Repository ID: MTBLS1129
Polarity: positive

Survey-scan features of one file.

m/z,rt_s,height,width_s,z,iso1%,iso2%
218.974,54,2.0e3,6,-,-,-
279.092,55,6.5e3,59,-,-,-
189.007,55,2.8e3,3,-,-,-
378.034,55,2.2e3,8,-,-,-
216.053,56,1.4e4,3,-,-,-
300.005,56,3.3e3,3,-,-,-
132.102,56,1.1e4,3,-,-,-
86.096,56,8.5e3,3,1,7,-
322.076,56,8.5e3,5,-,-,-
344.058,56,6.4e3,6,-,-,-
419.060,56,3.6e3,6,1,17,-
304.065,56,3.3e3,5,-,-,-
180.515,56,2.7e3,6,-,-,-
359.043,56,2.4e3,3,-,-,-
360.025,56,6.0e3,6,1,13,-
275.094,56,2.6e3,3,-,-,-
327.052,56,2.1e3,3,-,-,-
189.521,56,2.7e3,6,-,-,-
258.130,58,3.4e3,3,-,-,-
257.975,58,9.3e3,6,1,23,-
250.077,58,2.7e3,3,-,-,-
241.999,58,2.4e3,3,-,-,-
173.000,58,3.8e3,10,-,-,-
357.080,58,2.8e3,10,-,-,-
236.070,59,1.7e4,7,-,-,-
176.037,59,5.3e3,4,-,-,-
233.115,59,4.9e3,2,-,-,-
255.000,59,3.6e3,10,-,-,-
275.987,59,2.3e3,6,-,-,-
279.907,59,2.2e3,7,-,-,-
241.156,59,2.0e3,10,-,-,-
86.096,61,1.3e4,3,1,6,-
234.065,61,5.5e3,4,-,-,-
318.018,61,3.9e3,4,-,-,-
200.077,61,3.9e3,4,-,-,-
432.239,61,3.2e3,2,-,-,-
275.090,61,8.5e3,3,-,-,-
300.005,61,7.4e3,4,-,-,-
347.149,61,6.2e3,2,1,19,-
301.143,61,5.4e3,2,-,-,-
319.154,61,4.2e3,3,-,-,-
292.079,61,4.0e3,4,-,-,-
327.054,61,3.9e3,4,-,-,-
470.181,61,3.7e3,3,1,20,-
360.183,61,3.0e3,3,-,-,-
343.068,61,2.9e3,4,-,-,-
268.020,61,2.6e3,4,-,-,-
399.110,61,2.5e3,3,-,-,-
247.096,61,2.4e3,3,-,-,-
341.033,61,2.1e3,4,-,-,-
265.113,61,2.0e3,2,-,-,-
376.033,61,2.0e3,3,-,-,-
198.942,61,1.3e4,1,-,-,-
77.039,61,1.2e4,3,-,-,-
318.878,61,9.1e3,1,-,-,-
350.836,61,7.9e3,2,-,-,-
100.112,61,6.3e3,3,-,-,-
368.847,61,5.9e3,2,-,-,-
428.004,61,3.3e3,2,-,-,-
135.119,61,2.2e3,3,-,-,-
359.041,62,5.5e3,4,-,-,-
360.176,62,2.7e3,3,1,24,-
267.059,63,2.0e3,3,-,-,-
385.128,63,1.5e4,5,1,15,-
170.066,63,4.3e3,5,2,21,-
271.916,63,2.4e3,3,-,-,-
274.965,64,3.9e3,12,-,-,-
241.153,64,2.0e3,3,-,-,-
271.920,65,2.4e3,3,-,-,-
282.903,65,2.0e3,3,-,-,-
239.969,65,3.3e3,3,-,-,-
241.995,65,2.8e3,2,-,-,-
112.006,65,2.7e3,77,-,-,-
258.130,65,3.3e3,4,-,-,-
190.004,65,2.4e3,31,-,-,-
241.156,66,2.2e3,6,-,-,-
282.907,66,2.2e3,6,1,17,-
301.076,66,2.1e3,25,-,-,-
189.007,66,3.7e3,3,-,-,-
216.083,67,2.4e3,3,-,-,-
279.907,67,2.3e3,6,-,-,-
239.966,67,3.6e3,2,-,-,-
111.009,67,2.4e3,199,-,-,-
191.939,69,2.1e3,34,-,-,-
255.000,69,4.1e3,5,-,-,-
282.907,70,2.7e3,7,-,-,-
307.908,70,2.1e3,30,-,-,-
220.166,70,2.0e3,2,-,-,-
275.987,70,2.8e3,12,-,-,-
276.143,71,1.6e4,5,1,15,-
294.157,71,5.1e3,3,-,-,-
175.049,71,5.1e3,5,-,-,-
239.969,72,3.9e3,6,-,-,-
271.916,74,2.7e3,6,-,-,-
258.979,74,2.5e3,14,-,-,-
218.974,74,2.5e3,9,-,-,-
189.053,74,2.1e3,22,-,-,-
236.986,75,2.8e3,3,-,-,-
282.910,75,2.4e3,2,-,-,-
153.065,76,4.0e3,4,-,-,-
271.913,76,2.4e3,3,-,-,-
290.086,76,8.8e3,5,1,11,-
136.062,76,1.4e4,5,1,8,-
255.000,76,4.1e3,4,-,-,-
279.907,76,2.8e3,26,-,-,-
257.975,77,1.2e4,4,-,-,-
241.995,77,2.4e3,6,-,-,-
165.049,77,3.3e3,3,-,-,-
167.549,77,2.0e3,54,-,-,-
348.069,78,4.3e3,6,1,13,-
254.997,78,4.0e3,10,-,-,-
271.916,78,2.5e3,4,-,-,-
282.907,79,2.5e3,3,-,-,-
357.082,79,3.3e3,7,1,26,-
308.956,79,3.3e3,23,-,-,-
220.169,79,2.7e3,17,-,-,-
259.974,80,2.1e3,8,-,-,-
236.989,80,2.8e3,2,-,-,-
218.974,80,2.6e3,2,-,-,-
275.987,81,3.0e3,12,-,-,-
258.979,81,2.7e3,4,-,-,-
276.143,81,2.6e3,2,-,-,-
216.086,81,2.8e3,6,-,-,-
158.962,82,5.3e3,30,-,-,-
241.995,82,2.7e3,9,-,-,-
257.975,83,1.2e4,4,-,-,-
271.916,84,2.4e3,2,-,-,-
239.962,84,3.8e3,3,-,-,-
357.076,84,3.4e3,11,-,-,-
173.003,84,3.3e3,3,-,-,-
110.008,85,1.5e4,114,-,-,-
357.082,86,3.2e3,3,-,-,-
255.000,87,3.6e3,2,-,-,-
216.089,89,2.6e3,7,-,-,-
306.081,89,8.1e3,6,-,-,-
284.099,89,4.0e3,5,-,-,-
322.055,89,2.6e3,8,-,-,-
229.152,89,5.7e3,6,1,14,-
237.989,89,3.6e3,6,-,-,-
388.041,89,2.8e3,7,1,19,-
193.004,90,5.0e3,7,-,-,-
154.020,90,2.8e3,6,2,18,-
337.060,90,2.0e3,3,1,33,-
220.999,90,1.6e4,6,1,8,-
159.027,90,1.1e4,8,-,-,-
269.086,90,5.5e3,7,-,-,-
370.028,90,2.9e3,5,-,-,-
574.162,90,2.9e3,4,1,31,-
205.021,90,2.3e3,6,-,-,-
396.098,90,2.1e3,7,-,-,-
621.119,90,2.0e3,5,1,32,-
412.077,90,7.6e3,6,1,28,-
371.051,90,7.5e3,6,1,18,-
429.068,90,6.3e3,7,1,15,-
119.035,90,4.9e3,6,-,-,-
483.000,90,4.5e3,6,1,22,-
369.013,90,2.0e3,6,-,-,-
258.130,91,3.7e3,7,-,-,-
285.104,91,1.2e4,1,-,-,-
198.941,91,1.1e4,1,-,-,-
318.879,91,9.4e3,2,-,-,-
77.038,91,8.7e3,1,-,-,-
280.097,91,8.3e3,1,-,-,-
88.024,91,7.7e3,51,-,-,-
231.907,91,7.6e3,30,-,-,-
100.111,91,5.1e3,1,-,-,-
467.023,91,4.2e3,2,-,-,-
427.999,91,3.4e3,2,-,-,-
101.950,91,3.3e3,16,-,-,-
216.951,91,3.1e3,15,-,-,-
132.903,91,2.4e3,39,-,-,-
250.941,91,2.2e3,2,-,-,-
325.919,92,3.5e3,70,-,-,-
271.916,92,2.4e3,11,-,-,-
325.913,92,3.0e3,3,-,-,-
218.974,94,2.6e3,21,-,-,-
185.559,94,3.6e3,79,-,-,-
216.083,94,2.7e3,6,-,-,-
357.082,94,3.1e3,5,-,-,-
158.961,95,4.9e3,12,-,-,-
255.000,96,3.9e3,4,-,-,-
307.908,96,2.2e3,10,-,-,-
236.986,97,2.8e3,5,-,-,-
257.979,98,1.3e4,13,-,-,-
130.017,99,3.9e3,85,-,-,-
279.910,99,2.5e3,5,-,-,-
239.962,100,4.3e3,4,-,-,-
275.984,100,2.8e3,3,-,-,-
220.169,100,2.7e3,18,-,-,-
262.163,100,2.0e3,4,-,-,-
241.995,101,2.9e3,9,-,-,-
173.078,101,7.8e3,5,-,-,-
357.076,101,3.6e3,7,-,-,-
216.089,101,2.9e3,4,-,-,-
279.907,101,2.8e3,12,-,-,-
259.974,101,2.0e3,6,-,-,-
263.928,102,3.0e3,48,-,-,-
357.081,102,3.8e3,13,-,-,-
147.989,102,3.3e3,61,-,-,-
108.536,103,5.2e3,50,-,-,-
